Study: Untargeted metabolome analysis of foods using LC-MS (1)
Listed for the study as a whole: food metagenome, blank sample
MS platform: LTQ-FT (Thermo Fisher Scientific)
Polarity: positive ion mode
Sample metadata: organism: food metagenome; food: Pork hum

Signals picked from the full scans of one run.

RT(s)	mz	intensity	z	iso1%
618	905.430	3.6e5	2	58
621	453.219	3.6e6	1	22
621	227.113	2.4e6	1	10
621	679.325	3.4e5	1	30
628	475.202	1.4e6	1	21
628	767.253	6.8e5	1	30
628	745.267	3.8e5	-	-
632	723.288	4.3e5	-	-
632	643.209	3.3e5	2	64
632	677.205	3.0e5	-	-
632	756.259	2.7e5	-	-
636	655.141	9.2e5	1	20
636	497.184	7.3e5	1	20
636	723.129	6.6e5	1	27
636	791.115	4.2e5	1	27
640	611.014	6.2e5	-	-
640	543.027	5.6e5	-	-
640	679.002	5.4e5	-	-
640	407.052	4.9e5	-	-
640	475.040	4.2e5	-	-
640	746.990	3.8e5	-	-
640	814.977	3.5e5	-	-
640	859.103	2.8e5	-	-
648	226.951	2.5e5	-	-
656	553.089	6.7e5	-	-
656	689.064	5.7e5	-	-
660	509.125	6.4e5	-	-
660	440.975	6.3e5	-	-
660	339.065	5.9e5	-	-
660	372.988	5.6e5	-	-
660	305.001	5.3e5	-	-
660	508.963	4.1e5	-	-
672	249.096	9.7e5	-	-
672	278.923	3.5e5	-	-
675	553.160	3.1e5	-	-
675	535.141	2.5e5	-	-
679	519.166	2.0e6	-	-
679	587.154	1.4e6	-	-
679	271.078	9.8e5	-	-
679	767.252	6.0e5	-	-
679	835.241	4.1e5	-	-
679	691.225	2.8e5	-	-
699	769.210	3.9e6	-	-
699	383.094	2.7e6	1	11
699	624.224	1.6e6	-	-
699	771.209	1.5e6	-	-
699	529.173	1.5e6	1	23
699	517.715	3.1e5	-	-
699	562.950	2.6e5	-	-
699	614.738	2.5e5	-	-
703	711.251	5.1e7	1	28
703	367.121	1.4e7	1	14
703	727.225	3.8e6	1	25
703	873.303	2.7e6	1	34
703	258.110	1.7e6	-	-
703	434.187	7.7e5	-	-
703	362.165	4.1e5	-	-
703	964.823	2.6e5	-	-
705	654.244	1.3e6	1	27
705	549.199	6.8e5	-	-
705	148.060	3.6e5	-	-
708	492.191	2.5e7	1	20
708	836.325	2.1e6	1	35
708	205.068	1.5e6	1	7
708	387.147	1.0e6	1	13
708	1180.451	4.6e5	-	-
711	689.269	4.5e6	1	28
711	345.138	1.7e6	1	13
711	490.176	4.0e5	-	-
711	162.112	3.0e5	-	-
711	851.321	2.5e5	-	-
711	330.139	2.4e5	-	-
713	296.145	3.8e5	-	-
715	183.086	1.9e6	-	-
715	458.197	6.1e5	-	-
715	227.125	3.7e5	-	-
715	787.247	3.4e5	-	-
715	443.115	2.8e5	-	-
715	593.240	2.6e5	-	-
715	365.165	2.5e5	-	-
724	476.208	8.8e5	-	-
724	245.135	6.5e5	-	-
724	498.189	4.8e5	-	-
724	962.236	3.1e5	-	-
727	263.146	3.8e6	1	9
727	525.284	3.3e6	1	22
727	656.353	2.0e6	1	25
727	787.421	1.5e6	-	-
727	809.404	9.3e5	-	-
727	678.334	8.8e5	-	-
727	738.347	6.8e5	-	-
727	891.401	4.7e5	-	-
727	760.325	4.4e5	-	-
727	629.257	4.0e5	-	-
727	132.076	2.9e5	-	-
729	547.266	6.0e5	-	-
729	416.196	4.0e5	-	-
732	249.155	7.4e5	-	-
732	455.128	2.8e5	-	-
734	668.189	5.2e5	-	-
